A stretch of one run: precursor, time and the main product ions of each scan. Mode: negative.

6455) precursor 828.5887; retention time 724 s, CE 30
<pre>
	168.0429 3
	277.2170 15
	279.2327 100
	281.2484 97
	283.2640 7
	504.3079 3
	506.3250 4
	768.5546 11
</pre>

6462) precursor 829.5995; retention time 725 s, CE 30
<pre>
	168.0424 6
	277.2173 14
	278.2203 10
	279.2328 100
	280.2361 68
	281.2484 97
	282.2518 58
	283.2643 6
	284.2672 4
	505.3134 4
	506.3261 4
	769.5557 16
</pre>

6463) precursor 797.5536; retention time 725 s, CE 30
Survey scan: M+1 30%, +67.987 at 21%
<pre>
	279.2328 100
	280.2362 74
	466.3286 7
	467.3323 9
	729.5632 25
</pre>

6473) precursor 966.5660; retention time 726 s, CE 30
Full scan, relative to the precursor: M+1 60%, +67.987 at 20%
<pre>
	112.9854 100
	180.9725 3
	279.2332 4
</pre>

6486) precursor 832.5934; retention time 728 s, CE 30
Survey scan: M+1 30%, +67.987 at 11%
<pre>
	168.0429 4
	224.0691 3
	279.2328 100
	280.2362 96
	281.2396 29
	282.2518 14
	283.2647 33
	284.2674 36
	285.2703 12
	509.3440 5
	510.3457 4
	772.5768 19
</pre>

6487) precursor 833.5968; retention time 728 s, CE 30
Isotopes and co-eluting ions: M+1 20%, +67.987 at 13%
<pre>
	168.0427 5
	279.2328 83
	280.2362 100
	281.2377 52
	282.2403 6
	282.2524 8
	283.2662 23
	284.2679 32
	285.2706 21
	286.2735 5
	510.3464 4
	773.5791 18
</pre>

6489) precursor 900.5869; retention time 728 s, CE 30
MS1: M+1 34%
<pre>
	112.9854 100
	113.9885 9
	114.9894 6
	203.0028 4
	279.2321 6
	496.6606 3
	546.0146 3
	736.8846 3
	833.1682 3
	850.4249 4
</pre>

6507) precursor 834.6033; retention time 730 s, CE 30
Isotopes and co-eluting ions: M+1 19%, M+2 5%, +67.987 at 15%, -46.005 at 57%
<pre>
	148.8138 15
	148.8204 20
	148.8268 23
	148.8346 45
	148.8414 22
	148.8479 18
	148.8546 11
	279.2327 54
	280.2363 100
	281.2376 70
	282.2405 18
	283.2650 14
	284.2671 39
	285.2699 29
	286.2733 16
	390.6536 9
	434.6768 9
	774.5792 11
</pre>

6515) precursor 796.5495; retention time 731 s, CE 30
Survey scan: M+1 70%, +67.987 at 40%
<pre>
	279.2328 100
	280.2361 4
	337.3109 11
	466.3295 7
	728.5589 9
</pre>

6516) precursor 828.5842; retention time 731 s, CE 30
<pre>
	168.0426 3
	224.0690 4
	277.2172 16
	279.2327 98
	281.2484 100
	283.2643 8
	506.3237 4
	768.5540 11
</pre>

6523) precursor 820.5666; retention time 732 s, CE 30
<pre>
	78.9588 8
	148.8254 3
	148.8362 4
	168.0429 39
	169.0464 4
	269.2486 4
	270.2524 3
	277.2171 44
	279.2328 89
	281.2485 16
	282.2517 4
	283.2644 25
	508.3411 4
	752.5608 4
	759.6021 5
	760.6050 100
	770.5693 8
</pre>

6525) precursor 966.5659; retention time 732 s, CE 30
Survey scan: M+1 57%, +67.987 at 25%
<pre>
	112.9854 100
	279.2332 3
</pre>

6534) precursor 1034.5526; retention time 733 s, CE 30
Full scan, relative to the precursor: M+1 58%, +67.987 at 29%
<pre>
	112.9853 100
	123.0314 5
	156.0213 6
	180.9726 12
	212.2592 5
	231.2141 5
	233.8604 6
	405.0077 6
	456.2143 5
	458.4414 6
	558.9202 5
	820.1858 6
	1027.3536 6
</pre>

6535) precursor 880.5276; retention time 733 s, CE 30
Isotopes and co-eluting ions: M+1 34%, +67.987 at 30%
<pre>
	76.0475 4
	249.8613 4
	252.0299 3
	279.2331 4
	281.2484 100
	283.2644 33
	406.6643 4
	526.9892 4
	744.5553 32
	825.7282 3
	826.3504 4
	872.5139 4
</pre>

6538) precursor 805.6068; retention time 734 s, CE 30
<pre>
	168.0430 10
	255.2328 72
	256.2362 39
	281.2484 100
	282.2518 70
	480.3091 4
	481.3122 3
	745.5696 16
</pre>

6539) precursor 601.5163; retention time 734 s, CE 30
<pre>
	148.8321 100
	212.1300 17
	280.8517 20
	320.0054 22
	332.9196 21
	340.0974 20
	380.0563 19
</pre>

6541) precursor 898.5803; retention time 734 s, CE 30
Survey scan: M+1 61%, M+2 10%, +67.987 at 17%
<pre>
	112.9853 100
	279.2330 6
</pre>

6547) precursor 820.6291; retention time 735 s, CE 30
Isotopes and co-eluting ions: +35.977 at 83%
<pre>
	78.9589 8
	168.0429 36
	169.0466 3
	269.2489 4
	270.2518 5
	277.2171 23
	279.2327 45
	281.2485 14
	282.2519 5
	283.2651 14
	759.6014 4
	760.6052 100
	770.5712 4
</pre>

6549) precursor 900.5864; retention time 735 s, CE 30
<pre>
	112.9854 100
	113.9886 9
	260.0487 5
	280.2364 5
	287.7165 5
	406.8499 5
	406.9247 5
	407.7052 4
	505.0133 5
	557.0002 4
	635.8368 4
	655.8932 5
	716.0765 4
	773.8818 4
	800.5511 4
	891.6187 4
</pre>

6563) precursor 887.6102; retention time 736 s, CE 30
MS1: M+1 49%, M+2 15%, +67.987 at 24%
<pre>
	112.9853 100
	152.1585 4
	220.8524 4
	372.8973 4
	408.4371 4
	494.1125 4
	731.9597 4
	759.6003 25
	760.2965 4
</pre>

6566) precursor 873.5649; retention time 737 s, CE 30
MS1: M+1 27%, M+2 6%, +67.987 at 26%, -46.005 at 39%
<pre>
	91.9551 5
	112.9854 100
	113.0381 5
	113.9883 6
	199.8456 5
	286.7690 5
	292.1454 6
	406.6718 6
	422.9398 6
	521.0729 5
	600.7095 6
</pre>

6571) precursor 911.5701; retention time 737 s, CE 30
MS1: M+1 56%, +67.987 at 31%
<pre>
	112.9854 100
	148.8160 13
	148.8342 30
	148.8456 11
	315.0851 6
	387.1140 6
	715.5785 26
</pre>

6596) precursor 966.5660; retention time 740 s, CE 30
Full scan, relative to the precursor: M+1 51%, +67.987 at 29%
<pre>
	112.9854 100
	279.2332 4
</pre>

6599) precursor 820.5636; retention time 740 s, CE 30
<pre>
	78.9588 8
	168.0429 37
	169.0465 3
	269.2487 4
	270.2523 5
	277.2173 14
	279.2328 32
	281.2484 14
	282.2520 8
	283.2656 9
	759.6028 4
	760.6054 100
	770.5670 3
</pre>

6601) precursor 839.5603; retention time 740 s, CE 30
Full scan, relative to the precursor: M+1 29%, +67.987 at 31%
<pre>
	88.0669 8
	103.9018 8
	140.1210 9
	165.1620 8
	212.8694 9
	256.0387 10
	279.2329 100
	280.2358 75
	281.2488 16
	282.2520 14
	311.2953 24
	312.2986 18
	373.1616 9
	446.8622 8
	607.4682 9
	731.4811 9
	771.5690 12
	773.5919 9
</pre>

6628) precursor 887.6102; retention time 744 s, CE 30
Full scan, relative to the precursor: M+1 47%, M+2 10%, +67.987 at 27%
<pre>
	80.8832 4
	112.9854 100
	117.0212 4
	157.9905 4
	161.8171 4
	179.9031 5
	182.7766 4
	239.0697 4
	337.7032 4
	348.1642 4
	378.1480 5
	440.7810 5
	510.5843 4
	746.0889 4
	748.5541 5
	759.6002 16
</pre>

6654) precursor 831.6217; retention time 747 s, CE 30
<pre>
	168.0429 16
	279.2328 100
	280.2362 66
	281.2484 24
	282.2518 15
	283.2640 36
	284.2674 23
	508.3407 4
	509.3441 4
	771.5995 25
</pre>

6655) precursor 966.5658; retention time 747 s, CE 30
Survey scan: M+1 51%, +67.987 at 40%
<pre>
	112.9854 100
	180.9727 5
	279.2340 5
</pre>

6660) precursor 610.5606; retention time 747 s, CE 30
<pre>
	181.1595 9
	207.1755 10
	321.3166 8
	338.3425 10
	339.3268 8
	364.3583 37
	380.3535 8
	516.5143 3
	532.5090 7
	534.5249 15
	564.5357 100
</pre>

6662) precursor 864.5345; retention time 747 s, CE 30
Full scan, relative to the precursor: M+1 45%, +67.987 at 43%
<pre>
	253.2168 5
	279.2324 31
	281.2484 100
	464.3137 8
	466.3309 4
	721.1966 4
	728.5582 33
</pre>

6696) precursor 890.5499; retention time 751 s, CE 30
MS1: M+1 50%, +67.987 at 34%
<pre>
	112.9852 3
	279.2327 100
	474.3338 4
	492.3459 10
	754.5754 26
</pre>

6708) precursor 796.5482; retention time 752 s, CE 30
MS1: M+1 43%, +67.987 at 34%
<pre>
	253.2170 4
	277.2174 7
	279.2327 48
	281.2484 100
	446.3048 3
	464.3137 9
	728.5591 15
</pre>

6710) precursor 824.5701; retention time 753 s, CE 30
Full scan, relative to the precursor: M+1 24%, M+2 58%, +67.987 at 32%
<pre>
	277.2167 4
	279.2327 100
	280.2362 52
	281.2364 16
	492.3461 3
	493.3515 3
	494.3592 10
	756.5871 16
</pre>

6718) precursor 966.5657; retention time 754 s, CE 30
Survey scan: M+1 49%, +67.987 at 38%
<pre>
	112.9854 100
	279.2325 6
	322.3446 4
	332.6605 4
	432.9326 4
	474.9209 4
	523.3071 4
	917.8339 5
</pre>

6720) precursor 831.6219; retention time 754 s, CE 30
<pre>
	168.0429 11
	279.2328 100
	280.2362 65
	281.2484 22
	282.2519 15
	283.2640 35
	284.2675 22
	508.3409 4
	509.3433 4
	771.5972 19
</pre>

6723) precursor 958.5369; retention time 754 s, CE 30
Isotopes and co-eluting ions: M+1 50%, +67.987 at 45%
<pre>
	112.9854 15
	279.2329 100
	474.3382 4
	492.3459 12
	754.5750 39
</pre>

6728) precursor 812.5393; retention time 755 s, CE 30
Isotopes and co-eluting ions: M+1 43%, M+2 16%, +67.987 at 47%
<pre>
	144.0332 3
	202.1012 4
	235.1553 4
	279.2328 95
	281.2483 100
	283.2639 37
	480.3087 8
	492.3455 13
	744.5596 4
	754.5751 13
</pre>

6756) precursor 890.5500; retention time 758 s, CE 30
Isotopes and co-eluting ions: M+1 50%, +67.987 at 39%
<pre>
	102.9565 6
	112.9851 4
	277.2170 3
	279.2328 100
	474.3376 4
	492.3458 9
	754.5755 24
</pre>

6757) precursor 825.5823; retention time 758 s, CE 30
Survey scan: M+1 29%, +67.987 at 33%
<pre>
	279.2328 100
	280.2361 74
	281.2487 3
	476.3503 3
	477.3548 3
	494.3598 7
	495.3651 9
	757.5934 22
</pre>

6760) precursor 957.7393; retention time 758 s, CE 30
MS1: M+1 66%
<pre>
	102.9566 33
	112.9853 100
	163.9656 34
	164.1535 27
	638.6409 37
	949.3543 34
</pre>

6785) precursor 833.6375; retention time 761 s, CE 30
<pre>
	168.0429 11
	281.2485 100
	282.2518 65
	283.2640 45
	284.2674 29
	508.3409 3
	509.3435 4
	773.6147 22
</pre>

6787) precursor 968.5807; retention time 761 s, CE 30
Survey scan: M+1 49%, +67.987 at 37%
<pre>
	112.9854 100
</pre>

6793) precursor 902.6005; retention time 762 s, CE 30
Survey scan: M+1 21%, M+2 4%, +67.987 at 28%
<pre>
	76.9464 4
	81.9196 4
	90.0085 5
	112.9854 100
	114.9900 5
	131.0146 5
	133.1495 4
	281.2480 5
	410.0236 7
	410.0527 8
	774.6260 7
</pre>

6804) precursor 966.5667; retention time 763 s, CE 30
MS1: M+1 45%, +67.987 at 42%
<pre>
	112.9854 100
	113.8572 5
	137.0958 7
	190.8389 6
	200.8412 6
	279.2335 9
	310.8059 6
	326.2835 6
	350.0221 6
	385.9099 6
	450.4948 6
	905.3205 8
	916.1833 7
</pre>

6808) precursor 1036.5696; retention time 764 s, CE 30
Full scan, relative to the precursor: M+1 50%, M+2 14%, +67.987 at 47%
<pre>
	112.9854 100
	180.9731 10
	201.1226 3
	207.0983 4
	343.7463 4
	350.2413 4
	404.0183 4
	407.3589 6
	835.1579 4
</pre>

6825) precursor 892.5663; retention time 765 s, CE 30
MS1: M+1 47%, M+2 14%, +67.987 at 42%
<pre>
	104.9533 8
	264.3089 3
	279.2327 100
	494.3629 8
	756.5903 33
</pre>

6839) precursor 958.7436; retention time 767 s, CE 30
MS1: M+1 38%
<pre>
	102.9566 100
	112.9855 24
	154.1886 7
	171.9859 7
	235.9261 8
	260.0497 8
	279.2328 84
	308.9084 8
	406.4847 10
	438.2249 8
	463.9270 8
	492.3467 12
	754.5782 31
	957.2416 7
</pre>

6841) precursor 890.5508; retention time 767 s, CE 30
<pre>
	102.9566 60
	104.9537 6
	112.9852 6
	155.0325 5
	155.0504 5
	279.2327 100
	314.8539 5
	318.0019 5
	331.2841 5
	354.7156 5
	454.7114 5
	479.9659 5
	492.3454 15
	498.8122 5
	554.5104 5
	654.4500 5
	754.5748 29
	762.6212 6
</pre>

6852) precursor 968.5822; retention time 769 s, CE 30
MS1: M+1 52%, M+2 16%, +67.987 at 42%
<pre>
	112.9854 100
	281.2484 3
</pre>

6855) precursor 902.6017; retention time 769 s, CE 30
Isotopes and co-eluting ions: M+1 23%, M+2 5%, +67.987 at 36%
<pre>
	112.9854 100
	117.8354 7
	133.8550 6
	152.0807 7
	178.1730 7
	367.7605 7
	407.3666 8
	431.9997 7
	543.3267 7
</pre>

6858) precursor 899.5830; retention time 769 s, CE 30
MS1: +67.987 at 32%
<pre>
	112.9854 100
	241.2776 8
	279.2319 9
	333.3344 8
	409.1014 11
	503.0594 9
	745.3896 9
</pre>

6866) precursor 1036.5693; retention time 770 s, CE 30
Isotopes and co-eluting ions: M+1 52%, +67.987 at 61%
<pre>
	76.9492 3
	100.0465 3
	103.8488 4
	112.9854 100
	180.9728 6
	322.8952 3
	353.8216 4
	397.7107 3
	402.7475 4
	459.1751 4
	486.0636 4
	526.8929 3
	676.8168 4
</pre>

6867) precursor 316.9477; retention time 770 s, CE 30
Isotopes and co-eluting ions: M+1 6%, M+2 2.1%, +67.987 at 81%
<pre>
	112.9854 100
</pre>

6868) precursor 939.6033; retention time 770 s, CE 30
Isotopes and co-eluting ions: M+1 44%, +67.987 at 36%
<pre>
	101.0968 3
	112.9854 100
	127.1326 4
	159.1212 3
	166.1075 4
	180.9725 6
	212.2231 3
	314.2972 3
	320.7128 3
	330.1076 4
	383.7679 4
	406.3479 3
	406.3992 3
	734.3420 4
	743.1548 4
	743.6085 24
	857.5178 3
	936.2122 4
</pre>

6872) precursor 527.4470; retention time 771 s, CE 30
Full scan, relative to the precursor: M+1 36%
<pre>
	87.0436 2
	212.8017 2
	214.8844 2
	223.1333 3
	275.8163 2
	327.1483 2
	409.3100 3
	424.2858 3
	439.7212 2
	527.4468 100
</pre>

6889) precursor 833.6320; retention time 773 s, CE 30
<pre>
	168.0428 10
	281.2485 100
	282.2518 64
	283.2640 43
	284.2674 30
	508.3399 3
	509.3437 4
	773.6017 18
</pre>

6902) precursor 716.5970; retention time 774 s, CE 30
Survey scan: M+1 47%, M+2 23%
<pre>
	77.8702 6
	136.9466 7
	255.2340 8
	281.2468 10
	333.9660 8
	383.3527 23
	426.3961 11
	438.3974 9
	441.3806 6
	457.8618 7
	519.6000 7
	563.4352 7
	670.6257 29
	680.6199 100
	686.4683 8
</pre>

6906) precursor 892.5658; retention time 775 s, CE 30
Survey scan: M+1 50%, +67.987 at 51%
<pre>
	86.9220 7
	94.8728 7
	95.0924 7
	102.9567 12
	104.9535 21
	154.8652 7
	279.2327 86
	281.2484 100
	397.8392 8
	406.6963 9
	406.7641 10
	433.1999 8
	485.9871 8
	492.3486 9
	511.3048 9
	756.5901 61
	757.3233 9
	772.3087 9
</pre>

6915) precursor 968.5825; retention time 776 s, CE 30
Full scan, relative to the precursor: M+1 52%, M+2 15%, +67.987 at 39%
<pre>
	112.9854 100
	180.9724 3
</pre>

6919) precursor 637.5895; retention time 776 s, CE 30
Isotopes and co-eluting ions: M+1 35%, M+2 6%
<pre>
	122.8595 22
	180.9750 29
	338.3403 23
	453.2179 33
	533.4731 28
	591.5827 100
	637.5962 95
</pre>

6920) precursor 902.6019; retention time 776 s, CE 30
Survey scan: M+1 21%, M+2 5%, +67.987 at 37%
<pre>
	112.9854 100
	256.1943 9
	281.2486 10
	330.9497 9
	389.2889 10
	621.2685 10
	715.8560 10
</pre>

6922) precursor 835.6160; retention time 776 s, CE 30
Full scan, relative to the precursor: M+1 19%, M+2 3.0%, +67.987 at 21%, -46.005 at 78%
<pre>
	78.9588 11
	82.0586 4
	118.8416 4
	168.0429 45
	169.1295 5
	197.1722 4
	276.7133 4
	281.2481 35
	282.2519 57
	283.2550 16
	283.2686 7
	284.2684 18
	285.2718 14
	409.0669 6
	665.6906 4
	733.1330 4
	775.6342 100
	785.6212 6
</pre>

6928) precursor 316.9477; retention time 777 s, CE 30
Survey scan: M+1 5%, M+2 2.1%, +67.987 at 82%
<pre>
	112.9854 100
</pre>

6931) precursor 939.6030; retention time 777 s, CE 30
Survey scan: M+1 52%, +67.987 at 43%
<pre>
	112.9854 100
	255.1695 4
	352.9925 5
	381.0044 4
	431.8003 5
	671.1653 5
	743.6067 31
</pre>

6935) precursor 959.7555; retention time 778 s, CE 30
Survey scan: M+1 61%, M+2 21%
<pre>
	102.9564 97
	110.8935 25
	112.9850 28
	170.8672 28
	279.2325 100
	280.2365 62
	386.2102 28
	425.0625 26
	450.2306 23
	713.1431 27
	840.8455 26
	953.1684 34
</pre>

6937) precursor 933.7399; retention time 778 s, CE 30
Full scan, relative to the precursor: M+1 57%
<pre>
	85.9275 86
	128.0533 100
	220.8513 79
	220.8703 81
	284.0457 97
	591.6021 88
	685.1771 94
</pre>

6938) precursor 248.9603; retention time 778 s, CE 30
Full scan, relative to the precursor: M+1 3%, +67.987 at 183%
<pre>
	112.9854 100
	173.4830 6
	173.4926 7
</pre>

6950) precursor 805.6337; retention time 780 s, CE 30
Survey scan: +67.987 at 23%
<pre>
	78.9588 4
	168.0428 16
	255.2328 4
	281.2480 5
	282.2516 4
	745.6191 100
</pre>

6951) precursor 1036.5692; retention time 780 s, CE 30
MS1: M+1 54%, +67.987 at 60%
<pre>
	85.1125 7
	111.0270 7
	112.9853 100
	148.8846 7
	152.0066 6
	166.9236 8
	180.9730 9
	230.8392 6
	410.0045 8
	450.5495 7
	469.2228 7
	677.3124 7
	785.1478 8
	891.4116 9
	981.9675 8
</pre>

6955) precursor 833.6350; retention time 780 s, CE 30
<pre>
	168.0429 8
	224.0692 3
	281.2485 100
	282.2519 65
	283.2641 43
	284.2675 29
	509.3445 4
	773.6049 15
</pre>

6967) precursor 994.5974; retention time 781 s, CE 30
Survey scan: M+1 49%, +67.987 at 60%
<pre>
	83.9984 8
	92.9895 7
	94.9239 7
	101.0158 8
	105.0584 7
	112.0568 9
	112.9854 100
	124.0754 9
	158.1628 8
	167.8492 9
	224.1539 8
	282.7500 8
	483.3542 7
	570.4272 8
	733.4615 9
</pre>

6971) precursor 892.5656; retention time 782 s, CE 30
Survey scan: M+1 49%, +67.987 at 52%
<pre>
	148.8159 17
	148.8235 23
	148.8320 50
	148.8406 28
	148.8484 18
	148.8564 19
	148.8713 10
	178.9965 10
	217.0816 10
	236.9827 10
	279.2326 93
	281.2483 100
	473.0641 11
	475.7145 10
	492.3475 10
	722.2502 10
	756.5917 60
	786.2999 9
</pre>

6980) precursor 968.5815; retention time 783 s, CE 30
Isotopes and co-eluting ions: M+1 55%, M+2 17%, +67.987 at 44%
<pre>
	79.0740 5
	112.9854 100
	164.8456 4
	173.9172 5
	217.9176 5
	263.0302 5
	309.1706 5
	334.9283 4
	407.1695 5
</pre>

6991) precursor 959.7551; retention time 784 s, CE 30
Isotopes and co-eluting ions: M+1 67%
<pre>
	93.0695 45
	102.9566 100
	116.8675 49
	138.9323 57
	148.1889 47
	174.1036 44
	260.8430 58
	279.2332 79
	280.2368 64
	409.1748 76
	455.2009 52
	788.2933 52
	823.2034 58
</pre>

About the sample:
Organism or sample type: Helicoverpa armigera
Mass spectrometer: Thermo Fusion Tribrid Orbitrap
Preparation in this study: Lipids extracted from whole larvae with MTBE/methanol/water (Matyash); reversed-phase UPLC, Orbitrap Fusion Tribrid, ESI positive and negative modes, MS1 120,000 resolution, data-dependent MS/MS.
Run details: time: early response (0.5-6 h); material: whole larvae; treatment: artificial diet (control); method: negative mode; medium: artificial diet
Title: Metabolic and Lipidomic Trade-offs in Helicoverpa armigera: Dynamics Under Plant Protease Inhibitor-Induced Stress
